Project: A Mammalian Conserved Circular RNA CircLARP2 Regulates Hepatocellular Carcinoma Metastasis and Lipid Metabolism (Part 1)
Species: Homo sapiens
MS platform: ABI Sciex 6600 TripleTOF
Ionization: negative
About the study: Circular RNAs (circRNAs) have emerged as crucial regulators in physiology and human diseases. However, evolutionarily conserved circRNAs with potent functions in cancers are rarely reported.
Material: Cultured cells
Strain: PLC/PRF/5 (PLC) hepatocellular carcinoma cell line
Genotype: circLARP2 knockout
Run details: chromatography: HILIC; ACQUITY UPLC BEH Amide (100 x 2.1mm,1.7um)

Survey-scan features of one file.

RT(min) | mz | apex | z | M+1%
2.94 | 439.8899 | 1.3e5 | - | -
2.94 | 544.8493 | 1.2e5 | - | -
2.94 | 686.8419 | 1.2e5 | - | -
2.94 | 226.9280 | 1.1e5 | - | -
2.94 | 246.9371 | 1.1e5 | - | -
2.94 | 306.9386 | 1.0e5 | - | -
2.94 | 534.3220 | 9.9e4 | - | -
2.96 | 446.9074 | 1.3e6 | 1 | 10
2.96 | 372.9028 | 1.0e6 | 1 | 6
2.96 | 288.9375 | 8.2e5 | 1 | 13
2.96 | 203.0603 | 7.6e5 | 1 | 9
2.96 | 508.8779 | 7.5e5 | 1 | 13
2.96 | 514.8950 | 7.3e5 | 1 | 12
2.96 | 394.8926 | 5.9e5 | - | -
2.96 | 226.9664 | 5.9e5 | 1 | 14
2.96 | 576.8656 | 5.1e5 | 1 | 9
2.96 | 582.8827 | 4.4e5 | 1 | 11
2.96 | 294.9544 | 4.4e5 | 1 | 15
2.96 | 271.2289 | 4.3e5 | 1 | 20
2.96 | 311.1697 | 3.2e5 | 1 | 21
2.96 | 248.9102 | 3.2e5 | - | -
2.96 | 414.8910 | 3.1e5 | - | -
2.96 | 401.0793 | 3.0e5 | 1 | 29
2.96 | 254.9179 | 2.8e5 | - | -
2.96 | 462.8808 | 2.8e5 | - | -
2.96 | 482.8790 | 2.7e5 | - | -
2.96 | 434.8731 | 2.6e5 | - | -
2.96 | 650.8703 | 2.6e5 | - | -
2.96 | 530.8688 | 2.5e5 | - | -
2.96 | 570.8485 | 2.5e5 | - | -
2.96 | 418.3006 | 2.4e5 | 1 | 33
2.96 | 351.0136 | 2.3e5 | - | -
2.96 | 424.9129 | 2.2e5 | - | -
2.96 | 204.9569 | 2.2e5 | - | -
2.96 | 456.8637 | 2.2e5 | - | -
2.96 | 217.1125 | 2.1e5 | - | -
2.96 | 264.9354 | 2.0e5 | - | -
2.96 | 524.8509 | 2.0e5 | - | -
2.96 | 356.9252 | 2.0e5 | - | -
2.96 | 712.8412 | 2.0e5 | - | -
2.96 | 598.8567 | 1.9e5 | - | -
2.96 | 588.8999 | 1.9e5 | - | -
2.96 | 618.8540 | 1.8e5 | - | -
2.96 | 262.9381 | 1.8e5 | - | -
2.96 | 285.9094 | 1.7e5 | - | -
2.96 | 574.3146 | 1.7e5 | 1 | 41
2.96 | 224.9389 | 1.5e5 | - | -
2.96 | 322.8879 | 1.5e5 | 3 | 50
2.96 | 400.9106 | 1.5e5 | - | -
2.96 | 346.9035 | 1.5e5 | - | -
2.96 | 658.3924 | 1.5e5 | - | -
2.96 | 360.9146 | 1.3e5 | - | -
2.96 | 492.9007 | 1.3e5 | - | -
2.96 | 226.9184 | 1.3e5 | - | -
2.96 | 592.8394 | 1.3e5 | - | -
2.96 | 706.8241 | 1.3e5 | - | -
2.96 | 416.8968 | 1.3e5 | - | -
2.96 | 660.8277 | 1.3e5 | - | -
2.96 | 343.2615 | 1.3e5 | - | -
2.96 | 402.8862 | 1.2e5 | - | -
2.96 | 350.9249 | 1.2e5 | - | -
2.96 | 476.8622 | 1.2e5 | - | -
2.96 | 297.1541 | 1.1e5 | - | -
2.96 | 546.8546 | 1.1e5 | - | -
2.96 | 260.8746 | 1.1e5 | - | -
2.96 | 297.2444 | 1.1e5 | - | -
2.96 | 240.9114 | 1.1e5 | - | -
2.96 | 666.8453 | 1.1e5 | - | -
2.96 | 204.9668 | 1.0e5 | - | -
2.96 | 552.8721 | 9.8e4 | - | -
2.96 | 418.8963 | 9.7e4 | - | -
2.96 | 266.9109 | 9.6e4 | - | -
2.97 | 320.8875 | 3.8e5 | - | -
2.97 | 550.8665 | 2.0e5 | - | -
2.97 | 502.8612 | 2.0e5 | - | -
2.97 | 236.1059 | 1.7e5 | - | -
2.97 | 444.3169 | 1.5e5 | - | -
2.97 | 484.8847 | 1.3e5 | - | -
2.97 | 328.9050 | 1.3e5 | - | -
2.97 | 396.8925 | 1.1e5 | - | -
2.97 | 322.9053 | 1.1e5 | - | -
2.99 | 321.2058 | 6.9e5 | 1 | 22
2.99 | 255.2337 | 5.7e5 | 1 | 12
2.99 | 474.1940 | 4.7e5 | 1 | 31
2.99 | 403.2657 | 3.6e5 | 1 | 41
2.99 | 278.9158 | 3.4e5 | - | -
2.99 | 389.1935 | 2.2e5 | 1 | 22
2.99 | 254.9269 | 1.9e5 | - | -
2.99 | 542.1818 | 1.4e5 | - | -
2.99 | 384.8752 | 1.1e5 | - | -
2.99 | 301.2184 | 1.0e5 | - | -
3.01 | 383.1766 | 6.0e5 | 1 | 26
3.01 | 401.2922 | 5.9e5 | 1 | 25
3.01 | 667.5355 | 3.6e5 | 1 | 54
3.01 | 248.9007 | 3.1e5 | - | -
3.01 | 218.9827 | 2.7e5 | - | -
3.01 | 451.1644 | 2.6e5 | - | -
3.01 | 445.2403 | 2.6e5 | - | -
3.01 | 519.1519 | 2.5e5 | - | -
3.01 | 457.1814 | 1.8e5 | - | -
